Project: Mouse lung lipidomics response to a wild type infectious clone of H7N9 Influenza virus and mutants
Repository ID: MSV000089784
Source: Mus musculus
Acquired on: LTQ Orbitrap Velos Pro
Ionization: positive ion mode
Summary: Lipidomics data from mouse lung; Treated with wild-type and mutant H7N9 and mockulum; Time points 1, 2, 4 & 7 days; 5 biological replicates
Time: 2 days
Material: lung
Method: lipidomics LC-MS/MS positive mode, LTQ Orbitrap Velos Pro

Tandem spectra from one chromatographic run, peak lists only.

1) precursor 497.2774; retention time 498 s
- large, >33%: 111.0730; 441.1439; 452.4261; 479.2346; 480.2031; 489.1305
- medium, 8-33%: 193.0589; 371.1712; 391.0854; 437.3516; 438.3234; 439.2950; 451.4104; 462.0303

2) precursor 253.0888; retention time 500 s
- large, >33%: 211.0785; 217.1538; 235.1352
- medium, 8-33%: 177.1297; 193.1093; 195.0388; 197.1112; 207.2587
- small, <8%: 111.1190; 113.1433; 165.2035; 169.1596; 212.1479; 225.2277

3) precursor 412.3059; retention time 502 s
- large, >33%: 191.1284; 367.2873; 394.2898
- medium, 8-33%: 103.1144; 121.1041; 145.0854; 175.1170; 209.1583; 233.2266; 251.1928; 349.3062; 353.2257; 395.3357
- small, <8%: 135.0163

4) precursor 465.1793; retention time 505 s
- large, >33%: 387.1709; 409.1960; 433.1411; 447.4616
- medium, 8-33%: 259.0625; 420.3656; 446.3338; 448.1969
- small, <8%: 331.1731; 402.3025; 405.0423; 407.3296; 408.2085; 433.8738

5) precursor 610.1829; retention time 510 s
- large, >33%: 355.0693
- medium, 8-33%: 149.0447; 221.0838; 239.0943; 281.0509; 285.0094; 299.0614; 400.9842; 415.0362
- small, <8%: 266.9989; 344.9764; 418.9940; 425.3248

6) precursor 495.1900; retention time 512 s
- large, >33%: 181.0256; 313.1193; 369.1823; 439.1273; 495.1892
- medium, 8-33%: 127.0152; 179.0462; 195.0412; 227.0462; 255.1694; 283.1090
- small, <8%: 209.0567; 257.0566; 383.0642

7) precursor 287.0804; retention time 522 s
- large, >33%: 177.0147; 269.1997
- medium, 8-33%: 227.1500; 231.1089; 242.2091; 251.2078; 270.2598
- small, <8%: 167.1230; 177.9592; 198.7870; 245.2209; 246.1359

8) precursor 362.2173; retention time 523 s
- large, >33%: 99.0952; 247.0387; 345.2184
- medium, 8-33%: 148.9612; 265.1535; 318.1926
- small, <8%: 303.1506; 327.1806; 346.0599

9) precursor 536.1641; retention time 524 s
- large, >33%: 149.0448; 281.0510; 299.0616; 415.0363
- medium, 8-33%: 167.0553; 221.0840; 223.0635; 341.0173; 344.9759; 359.0281
- small, <8%: 147.0657; 184.0731; 239.0947; 326.9655

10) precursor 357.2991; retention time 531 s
- large, >33%: 115.0185; 245.1836
- medium, 8-33%: 132.9978; 227.2208; 312.2956; 316.1742; 339.1998; 340.2119
- small, <8%: 246.2370; 269.1566; 281.0451; 294.1453; 301.1927; 311.0297

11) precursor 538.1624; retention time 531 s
- large, >33%: 149.0448; 281.0511; 282.0513; 283.0481; 299.0614; 300.0620; 301.0590; 417.0341
- medium, 8-33%: 151.0415; 221.0843; 346.9735; 361.0267; 416.0362; 505.1077

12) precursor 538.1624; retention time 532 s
- large, >33%: 521.1127
- medium, 8-33%: 283.0940; 505.1175
- small, <8%: 281.0656; 282.0402; 465.2301; 493.3737; 519.8491

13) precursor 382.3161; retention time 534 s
- large, >33%: 102.9916; 175.0124; 337.2320
- medium, 8-33%: 319.2507; 364.2885
- small, <8%: 347.3210; 365.3550

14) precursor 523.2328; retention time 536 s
- large, >33%: 478.0074; 505.2930; 523.2294
- medium, 8-33%: 194.9702; 400.8614; 421.6598; 460.2167; 461.4136; 463.1370; 465.2983; 487.3091; 504.1096; 506.2677; 514.4373

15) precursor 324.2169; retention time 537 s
- large, >33%: 279.2371
- medium, 8-33%: 306.2630; 307.2643
- small, <8%: 261.0975; 264.1933; 278.2532; 280.1459; 282.1808

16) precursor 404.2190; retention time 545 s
- large, >33%: 341.0874; 359.1707; 386.1862; 387.2928
- medium, 8-33%: 113.0938; 134.9639; 165.0949; 195.2151; 225.1307; 274.2260; 295.1468; 301.1766; 325.2333; 368.1659

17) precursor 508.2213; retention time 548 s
- large, >33%: 421.3927; 463.1736; 490.4323
- medium, 8-33%: 121.0537; 122.0180; 239.1346; 409.3549; 427.2014; 445.3378; 491.3745
- small, <8%: 181.0967; 367.6502; 387.3343; 447.9883

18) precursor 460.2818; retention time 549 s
- large, >33%: 415.2363; 443.2530
- medium, 8-33%: 355.1739; 379.2419; 397.1356; 405.2169; 442.2789
- small, <8%: 330.2162; 341.2872; 361.2000; 367.2213; 387.0854; 400.2358; 425.1518

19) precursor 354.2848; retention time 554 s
- large, >33%: 103.0663; 175.0520; 337.3105
- small, <8%: 309.1676

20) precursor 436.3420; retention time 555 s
- large, >33%: 98.9842; 100.1121
- medium, 8-33%: 149.0238
- small, <8%: 167.1562; 179.1540; 181.0836; 299.3204; 342.7029; 360.0725; 379.0003; 434.7779

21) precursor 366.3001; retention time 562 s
- large, >33%: 303.1996; 348.2258; 349.2440
- medium, 8-33%: 308.7646; 321.2466
- small, <8%: 137.0743; 155.0523; 247.0664; 268.0473; 269.2231; 307.3110; 324.9802; 330.1086; 340.0758

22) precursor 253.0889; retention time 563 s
- large, >33%: 210.9217; 235.1624
- medium, 8-33%: 195.0145; 207.1432; 217.2170
- small, <8%: 123.1063; 141.1475; 151.0805; 175.0420; 183.1053; 197.0572; 209.1128; 225.1579; 235.9615

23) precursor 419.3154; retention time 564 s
- large, >33%: 127.1147; 275.1091; 293.1818
- medium, 8-33%: 148.9556; 356.2100; 401.2295
- small, <8%: 265.2919; 321.3604; 359.1447; 361.2591; 374.1686; 383.3082; 384.1145; 402.0704

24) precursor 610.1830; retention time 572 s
- large, >33%: 355.0695
- medium, 8-33%: 149.0447; 221.0839; 239.0945; 281.0508; 285.0095; 299.0618; 400.9844; 415.0363
- small, <8%: 167.0553; 266.9984; 344.9755; 418.9942; 425.3258

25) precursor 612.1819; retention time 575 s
- large, >33%: 355.0692; 356.0701; 357.0673
- medium, 8-33%: 149.0445; 221.0842; 223.0803; 239.0943; 281.0512; 285.0089; 286.0100; 287.0061; 299.0614; 301.0597; 402.9818

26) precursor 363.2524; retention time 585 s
- large, >33%: 99.1089; 247.0976; 345.1691
- medium, 8-33%: 148.9787; 265.1116; 346.1683
- small, <8%: 275.2964; 276.1310; 303.0711; 305.1601; 317.2611; 318.2365; 322.1209; 331.2047

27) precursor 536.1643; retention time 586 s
- large, >33%: 149.0446; 281.0508; 299.0614; 415.0361
- medium, 8-33%: 167.0552; 221.0838; 223.0632; 341.0177; 344.9757; 359.0281
- small, <8%: 147.0654; 225.0428; 239.0941; 326.9651

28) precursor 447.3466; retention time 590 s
- large, >33%: 289.0792; 353.2304; 391.1863
- medium, 8-33%: 141.0511; 307.2336; 392.1825; 431.1002
- small, <8%: 85.1171; 273.3435; 311.3173; 354.3284; 402.3016; 429.2587

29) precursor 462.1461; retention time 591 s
- large, >33%: 91.0540; 93.0697; 95.0856; 100.1119; 107.0852; 119.0854; 121.1014; 131.0856; 133.1007; 144.1019; 145.0489; 145.1009; 149.0441; 171.1183

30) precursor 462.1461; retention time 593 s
- large, >33%: 445.0863
- medium, 8-33%: 399.3068
- small, <8%: 417.3853; 445.7264

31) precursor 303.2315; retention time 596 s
- large, >33%: 285.2409
- medium, 8-33%: 201.1125; 257.1781; 267.1987
- small, <8%: 167.1199; 175.1182; 183.0788; 187.1186; 215.1263; 219.1669; 221.1169; 233.1401; 243.2076; 247.1432

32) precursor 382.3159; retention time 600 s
- large, >33%: 103.0325; 175.0745; 337.1745
- medium, 8-33%: 364.3352; 365.3922
- small, <8%: 319.3266; 323.8821

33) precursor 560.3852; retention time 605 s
- large, >33%: 497.4013; 515.2364; 542.3326; 543.3871
- medium, 8-33%: 169.2077; 465.4698; 479.4600; 487.2942; 524.4268; 551.5393
- small, <8%: 349.1200; 379.4495; 461.2242; 481.3755

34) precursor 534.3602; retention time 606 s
- large, >33%: 376.1749; 377.1779; 432.2376; 433.2401; 489.3030
- medium, 8-33%: 375.1717; 534.3615
- small, <8%: 431.2336; 488.2982

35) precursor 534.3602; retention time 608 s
- large, >33%: 489.3277
- medium, 8-33%: 432.2955; 433.2658; 488.3419
- small, <8%: 489.9445

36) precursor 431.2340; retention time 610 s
- large, >33%: 98.9842; 208.9527; 375.1719
- medium, 8-33%: 210.9498; 319.1092
- small, <8%: 320.9186; 343.0156; 361.0266

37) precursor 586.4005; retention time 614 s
- large, >33%: 487.2863; 523.3945
- medium, 8-33%: 431.1492; 489.4741; 505.3439; 526.2648; 541.4124; 568.3999; 569.4200
- small, <8%: 209.1354; 225.0119; 469.0944; 485.5342; 542.5525

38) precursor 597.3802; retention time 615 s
- large, >33%: 552.4652; 579.3912
- medium, 8-33%: 299.1647; 385.1369; 411.3980; 534.4350; 537.5970; 539.3613; 541.3796; 562.7978; 564.0618; 567.1605; 580.2974; 591.4551

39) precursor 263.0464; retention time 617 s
- large, >33%: 245.1696
- medium, 8-33%: 163.1015; 195.1914; 221.0703; 221.9517
- small, <8%: 135.0840; 149.1217; 151.1780; 192.9935; 203.1836; 207.1676; 217.2504; 235.2138; 244.1305

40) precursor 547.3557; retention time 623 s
- large, >33%: 502.2172
- medium, 8-33%: 405.3172; 487.3019; 529.2004; 538.5168
- small, <8%: 362.2100; 488.3375; 489.2901; 503.1766; 512.0749; 515.2752; 530.2661

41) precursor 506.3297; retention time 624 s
- large, >33%: 377.1780; 433.2402; 461.2208; 489.3030
- medium, 8-33%: 376.1754; 432.2378
- small, <8%: 353.1860; 375.1698; 405.1605

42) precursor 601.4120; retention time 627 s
- large, >33%: 313.2523; 471.2164; 503.4257; 509.3487; 538.5492; 543.2355; 545.3412; 556.4473; 560.3240; 583.1925; 583.7947; 584.5033
- medium, 8-33%: 502.4152; 510.5458

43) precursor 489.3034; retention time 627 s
- large, >33%: 320.1125; 321.1147; 376.1747; 377.1778
- medium, 8-33%: 264.0504; 319.1089; 375.1704
- small, <8%: 263.0459; 265.0526

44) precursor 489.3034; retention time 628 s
- large, >33%: 433.2357
- medium, 8-33%: 377.1459; 432.2350
- small, <8%: 376.1264

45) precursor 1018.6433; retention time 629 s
- large, >33%: 531.3759; 532.3366; 733.5477; 878.5403; 1000.6726; 1001.5944
- medium, 8-33%: 456.1779; 632.5051; 642.6985; 655.7766; 829.6501; 933.6387; 973.6442; 982.4185

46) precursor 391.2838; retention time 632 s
- large, >33%: 113.0957; 148.9971; 279.1273
- medium, 8-33%: 166.9863; 261.0612; 373.3554

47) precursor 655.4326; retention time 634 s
- large, >33%: 545.3522
- medium, 8-33%: 341.2716; 470.3882; 596.4194; 597.4842; 599.3293; 619.3976; 637.3852
- small, <8%: 371.3890; 557.4891; 592.4371; 595.4619; 600.3341; 611.3951

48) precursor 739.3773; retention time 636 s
- large, >33%: 554.4012; 641.5683; 681.7208; 694.4133; 721.6660
- medium, 8-33%: 169.0262; 431.9427; 475.0951; 531.4115; 545.3793; 679.3544; 693.2760; 697.4231; 708.0748

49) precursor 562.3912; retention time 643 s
- large, >33%: 487.3695; 517.3490; 544.3171
- medium, 8-33%: 179.1278; 184.0136; 432.4067; 461.3567; 475.1515; 489.4268; 499.4130; 520.7052; 535.2386; 545.5209; 553.6217

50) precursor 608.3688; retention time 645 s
- large, >33%: 471.2949; 545.2806; 563.3011; 590.2071; 591.3489
- medium, 8-33%: 506.3378; 507.2693; 510.3836; 535.4329; 548.3116; 549.3525; 551.3289; 553.2598; 573.3306

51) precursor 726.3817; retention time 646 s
- large, >33%: 541.4351; 565.2921; 627.7236; 628.5793; 663.4060; 666.5469; 668.2275; 681.2948; 688.3756; 690.5753; 708.7673
- medium, 8-33%: 205.0139; 364.2512; 641.6357

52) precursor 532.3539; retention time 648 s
- large, >33%: 375.1718; 431.2341
- medium, 8-33%: 487.2964
- small, <8%: 319.1089; 532.3541

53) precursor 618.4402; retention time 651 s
- large, >33%: 560.3949; 573.1980; 600.3854
- medium, 8-33%: 132.0457; 519.3480; 537.6335; 543.2838; 545.4424; 546.4885; 555.4155; 559.2521; 561.3264; 601.4412
- small, <8%: 502.4803

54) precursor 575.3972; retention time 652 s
- large, >33%: 488.2975; 530.4720; 557.5944
- medium, 8-33%: 319.3187; 357.2674; 390.4740; 431.4132; 487.4556; 501.7910; 512.3266; 529.3008; 531.1608; 533.4128; 548.6393

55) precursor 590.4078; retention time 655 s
- large, >33%: 533.2585; 545.2282; 572.3669; 573.5001
- medium, 8-33%: 485.3683; 489.3448; 493.7476; 511.2850; 527.1733; 529.3809; 530.4744; 532.1802; 549.3572; 582.2976

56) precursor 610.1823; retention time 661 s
- large, >33%: 355.0695
- medium, 8-33%: 149.0447; 221.0840; 239.0945; 281.0510; 285.0094; 299.0616; 400.9841; 415.0368
- small, <8%: 225.0428; 266.9989; 344.9765; 418.9949; 425.3239

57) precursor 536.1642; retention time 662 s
- large, >33%: 149.0446; 281.0508; 299.0613; 415.0359
- medium, 8-33%: 167.0551; 221.0838; 223.0631; 341.0176; 344.9756; 359.0276; 378.1800; 434.2428
- small, <8%: 326.9651; 503.1049

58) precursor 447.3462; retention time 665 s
- large, >33%: 141.0121; 289.0775; 311.2612; 431.1162
- medium, 8-33%: 85.1192; 99.1214; 307.0694; 391.2180; 429.2935
- small, <8%: 149.0061; 211.0222; 384.2012; 402.1172; 430.2762

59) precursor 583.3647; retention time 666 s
- large, >33%: 481.2303; 482.2337
- medium, 8-33%: 525.1533; 527.2532; 538.1601; 565.2202; 566.3422
- small, <8%: 453.3244; 502.5339; 509.3960; 520.5042; 526.0892; 536.2001; 575.1588

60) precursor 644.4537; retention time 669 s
- large, >33%: 581.4978; 626.5659; 627.4501
- medium, 8-33%: 158.1558; 301.3554; 459.3119; 464.3271; 487.3654; 563.4617; 580.7896; 599.3603; 600.4847; 601.3303; 625.8843

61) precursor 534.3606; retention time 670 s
- large, >33%: 376.1750; 377.1779; 432.2380; 433.2401; 489.3028
- medium, 8-33%: 375.1700
- small, <8%: 320.1120; 321.1165; 431.2326; 488.3016; 534.3633

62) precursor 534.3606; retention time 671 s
- large, >33%: 489.3093
- medium, 8-33%: 432.2553; 433.2589; 488.3913
- small, <8%: 489.9666

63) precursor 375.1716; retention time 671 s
- large, >33%: 263.0465; 319.1091; 375.1719

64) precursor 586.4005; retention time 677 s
- large, >33%: 487.3246; 569.4938
- medium, 8-33%: 431.3345; 486.4025; 505.4415; 523.3838; 526.3583; 527.2829; 541.4520; 545.2567; 568.3210
- small, <8%: 244.1873; 463.4273; 525.3733

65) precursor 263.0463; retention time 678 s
- large, >33%: 245.1631
- medium, 8-33%: 189.1994; 246.0615
- small, <8%: 149.1326; 161.1663; 165.2022; 193.1689; 203.0042; 204.1585; 205.0685; 207.0625; 217.1705; 219.1658; 220.9836

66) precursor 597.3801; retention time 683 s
- large, >33%: 356.2483; 534.3873; 552.2825; 553.0257; 579.2291; 580.3120
- medium, 8-33%: 454.5117; 499.4402; 510.6143; 521.9121; 537.2800; 538.5562; 561.4225; 589.0738

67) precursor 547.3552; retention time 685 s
- large, >33%: 502.2403; 529.3320
- medium, 8-33%: 362.2849; 471.2057; 487.3286
- small, <8%: 361.2391; 405.4213; 442.3327; 484.4182; 488.3583; 489.4329; 503.1758; 530.4617; 538.5453

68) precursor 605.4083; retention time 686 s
- large, >33%: 547.4216
- medium, 8-33%: 546.4425
- small, <8%: 265.2590; 587.2763

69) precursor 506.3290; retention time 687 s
- large, >33%: 376.1748; 377.1780; 433.2399; 489.3027
- medium, 8-33%: 432.2378
- small, <8%: 100.1117; 123.0796; 184.9947; 195.0025; 308.1655; 343.8614; 366.2100; 375.1725; 443.2304

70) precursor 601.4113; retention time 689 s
- large, >33%: 452.1998; 556.3234; 583.1610; 584.4072
- medium, 8-33%: 405.3326; 413.2297; 451.1553; 502.3852; 503.3874; 509.2273; 520.3752; 525.2446; 541.1830; 545.3068

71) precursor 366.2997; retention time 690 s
- large, >33%: 303.2013; 348.2356
- medium, 8-33%: 321.1922; 349.3026
- small, <8%: 303.8605; 308.3620; 309.1010

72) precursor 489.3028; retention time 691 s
- large, >33%: 376.1747; 377.1778
- medium, 8-33%: 321.1154; 375.1732; 433.2408
- small, <8%: 320.1120; 432.2378

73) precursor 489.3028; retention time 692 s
- large, >33%: 433.2381
- medium, 8-33%: 377.1705; 432.2416
- small, <8%: 376.1525; 431.3639

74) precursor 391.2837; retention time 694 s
- large, >33%: 113.0709; 148.9291; 279.0391
- medium, 8-33%: 71.0904; 166.9265; 260.9431
- small, <8%: 279.7468; 335.1710; 346.2831; 373.2741; 374.1646

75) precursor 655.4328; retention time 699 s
- large, >33%: 545.4144; 597.4840; 599.3310
- medium, 8-33%: 341.2411; 470.4904; 543.3730; 595.3823; 596.8713; 600.3833; 607.2571; 637.4153; 638.5886
- small, <8%: 264.9833; 534.9669

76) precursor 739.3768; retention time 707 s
- large, >33%: 554.5414; 679.4214; 721.4869
- medium, 8-33%: 417.3146; 468.3967; 476.4799; 486.2272; 551.4351; 572.5343; 598.5765; 641.7484; 647.3840; 705.4159; 722.2443

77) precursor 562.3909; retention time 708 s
- large, >33%: 499.3648; 517.3046; 544.4052; 545.4044
- medium, 8-33%: 432.3076; 443.4256; 452.5021; 457.3347; 471.3991; 481.3760; 487.3849; 503.7245; 506.5192; 518.0037

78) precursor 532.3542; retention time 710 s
- large, >33%: 375.1717; 431.2339
- medium, 8-33%: 487.2963
- small, <8%: 319.1090; 532.3540

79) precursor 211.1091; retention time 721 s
- large, >33%: 193.0547
- medium, 8-33%: 99.0073; 147.1910; 153.1171; 155.0883; 165.0961; 169.0666; 194.0009
- small, <8%: 113.1553; 123.0250; 127.1084; 137.0976; 151.0650; 183.1646

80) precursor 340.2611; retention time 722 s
- large, >33%: 74.0912
- medium, 8-33%: 295.1436; 322.2769; 323.2221
- small, <8%: 267.2645; 278.0765; 280.3351; 283.3289; 284.1948; 304.3033

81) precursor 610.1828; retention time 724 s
- large, >33%: 355.0695
- medium, 8-33%: 149.0447; 221.0839; 239.0945; 281.0508; 285.0094; 299.0615; 400.9845; 415.0368
- small, <8%: 266.9984; 344.9753; 418.9945

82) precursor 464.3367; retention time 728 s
- large, >33%: 408.1544; 419.3703; 447.1700
- medium, 8-33%: 243.1154; 297.1976; 298.1263; 409.1510; 446.2334
- small, <8%: 217.2317; 219.0857; 241.2934; 267.1842; 387.2939; 401.2712

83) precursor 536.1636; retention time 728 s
- large, >33%: 149.0447; 281.0505; 299.0613; 344.9760
- medium, 8-33%: 167.0554; 341.0163; 359.0267; 378.1805; 379.1827; 415.0352
- small, <8%: 147.0643; 225.0413; 326.9660; 377.1814

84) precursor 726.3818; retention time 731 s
- large, >33%: 541.5436; 597.1937; 628.4674; 663.3683; 708.4071
- medium, 8-33%: 359.2954; 364.2594; 442.2292; 554.3454; 564.2948; 585.7490; 639.4427; 688.2390; 709.3157

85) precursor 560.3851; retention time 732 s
- large, >33%: 341.3205; 474.8500; 487.3288; 497.3240; 500.3554; 515.3115; 518.3699; 525.1702; 542.3075
- medium, 8-33%: 441.1175; 455.6811; 488.3659; 496.0798; 543.3609

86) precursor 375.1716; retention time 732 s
- large, >33%: 263.0465; 319.1091; 375.1718

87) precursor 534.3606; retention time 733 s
- large, >33%: 376.1750; 377.1777; 432.2372; 433.2398; 489.3025
- medium, 8-33%: 375.1714; 488.3002; 534.3595
- small, <8%: 431.2364

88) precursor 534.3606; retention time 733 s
- large, >33%: 488.3696; 489.3181
- medium, 8-33%: 432.2625; 433.2661
- small, <8%: 487.5049

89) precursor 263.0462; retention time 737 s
- large, >33%: 245.2206
- medium, 8-33%: 135.1678; 149.1030; 151.1129; 163.0126; 165.0563; 175.1743; 190.0914; 193.1179; 203.2249; 205.0788; 217.8058; 219.2561; 227.1498

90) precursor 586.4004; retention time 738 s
- large, >33%: 487.3334
- medium, 8-33%: 431.2354; 523.3056; 526.3100; 545.3778; 568.3125; 569.4113
- small, <8%: 405.3188; 416.4734; 505.3467; 540.5180; 541.3335

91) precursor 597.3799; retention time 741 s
- large, >33%: 551.3877; 552.4236; 553.8531; 579.3824
- medium, 8-33%: 279.8427; 355.1775; 357.1626; 494.5818; 524.2943; 534.3405; 541.0176; 561.3263; 580.2762; 588.1601
